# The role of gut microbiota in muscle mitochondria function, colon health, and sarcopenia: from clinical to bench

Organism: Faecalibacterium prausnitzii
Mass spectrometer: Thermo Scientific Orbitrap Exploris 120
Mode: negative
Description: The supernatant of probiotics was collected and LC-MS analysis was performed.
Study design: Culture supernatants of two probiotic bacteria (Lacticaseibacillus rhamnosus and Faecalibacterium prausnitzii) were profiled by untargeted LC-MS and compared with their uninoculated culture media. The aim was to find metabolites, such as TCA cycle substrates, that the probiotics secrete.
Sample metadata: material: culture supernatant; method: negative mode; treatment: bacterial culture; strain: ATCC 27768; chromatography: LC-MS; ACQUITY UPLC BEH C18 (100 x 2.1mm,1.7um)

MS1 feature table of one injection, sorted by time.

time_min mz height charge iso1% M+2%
4.60 548.2 2.4e5 - - -
4.60 449.2 1.6e5 - - -
4.60 567.2 1.5e5 - - -
4.60 607.3 1.5e5 - - -
4.60 649.2 1.5e5 - - -
4.60 634.7 1.5e5 - - -
4.60 516.1 1.5e5 - - -
4.60 465.2 1.4e5 1 45 -
4.60 400.7 1.4e5 - - -
4.60 651.2 1.4e5 - - -
4.60 593.7 1.1e5 - - -
4.61 601.1 1.9e6 1 20 6
4.61 743.3 1.0e6 1 30 -
4.61 383.1 7.3e5 1 19 -
4.61 443.1 4.2e5 - - -
4.61 564.2 4.1e5 1 20 -
4.61 421.1 3.9e5 - - -
4.61 341.1 3.9e5 - - -
4.61 699.1 3.1e5 - - -
4.61 563.2 2.6e5 - - -
4.61 652.2 2.5e5 1 49 -
4.61 646.2 2.5e5 1 19 -
4.61 512.2 2.1e5 - - -
4.61 703.3 1.8e5 - - -
4.61 498.1 1.7e5 - - -
4.61 631.2 1.6e5 - - -
4.61 322.6 1.4e5 - - -
4.61 624.7 1.3e5 - - -
4.61 643.2 1.3e5 - - -
4.61 485.2 1.2e5 - - -
4.61 841.3 1.2e5 - - -
4.63 621.2 1.5e6 1 29 8
4.63 760.3 9.7e5 1 31 -
4.63 749.3 4.7e5 1 41 -
4.63 591.2 3.4e5 1 40 -
4.63 466.5 2.5e5 - - -
4.63 379.6 2.2e5 - - -
4.63 451.1 2.1e5 1 29 -
4.63 511.2 2.0e5 - - -
4.63 335.2 2.0e5 - - -
4.63 630.0 1.7e5 - - -
4.63 576.2 1.6e5 - - -
4.63 645.7 1.6e5 - - -
4.64 310.1 1.3e6 - - -
4.64 264.1 6.1e5 - - -
4.64 690.7 4.7e5 1 20 -
4.64 310.6 3.8e5 - - -
4.64 815.8 3.4e5 - - -
4.64 498.2 2.8e5 - - -
4.64 652.7 2.4e5 - - -
4.64 691.2 2.3e5 - - -
4.64 498.7 1.8e5 - - -
4.64 735.3 1.8e5 - - -
4.64 255.0 1.8e5 - - -
4.64 1103.0 1.8e5 - - -
4.64 521.2 1.5e5 - - -
4.64 671.6 1.3e5 - - -
4.65 1017.4 7.0e5 1 28 -
4.65 629.6 4.0e5 - - -
4.65 376.1 3.3e5 - - -
4.65 1008.4 3.0e5 - - -
4.65 1007.9 2.8e5 1 57 -
4.65 451.6 2.1e5 - - -
4.65 681.2 1.8e5 - - -
4.65 486.6 1.8e5 - - -
4.65 671.9 1.7e5 - - -
4.65 635.2 1.5e5 1 33 -
4.65 672.3 1.4e5 - - -
4.65 1102.4 1.4e5 - - -
4.65 689.3 1.3e5 - - -
4.65 714.7 1.3e5 - - -
4.65 661.2 1.2e5 - - -
4.65 783.8 1.2e5 - - -
4.65 403.0 1.1e5 - - -
4.65 537.2 1.1e5 - - -
4.65 659.2 1.1e5 - - -
4.66 1016.9 6.7e5 1 44 -
4.66 374.1 6.4e5 - - -
4.66 519.2 5.8e5 - - -
4.66 944.8 3.9e5 - - -
4.66 677.6 3.6e5 1 26 -
4.66 677.9 3.5e5 1 26 14
4.66 468.1 3.4e5 - - -
4.66 733.3 3.3e5 - - -
4.66 678.3 2.8e5 - - -
4.66 407.0 2.7e5 - - -
4.66 404.1 2.5e5 - - -
4.66 532.7 2.5e5 - - -
4.66 805.8 2.3e5 1 33 -
4.66 945.3 2.3e5 - - -
4.66 695.7 2.3e5 - - -
4.66 712.3 2.0e5 - - -
4.66 203.0 2.0e5 - - -
4.66 806.3 1.9e5 - - -
4.66 374.6 1.9e5 - - -
4.66 542.9 1.8e5 - - -
4.66 935.8 1.4e5 - - -
4.66 936.3 1.4e5 - - -
4.66 533.2 1.2e5 - - -
4.67 704.2 1.3e6 - - -
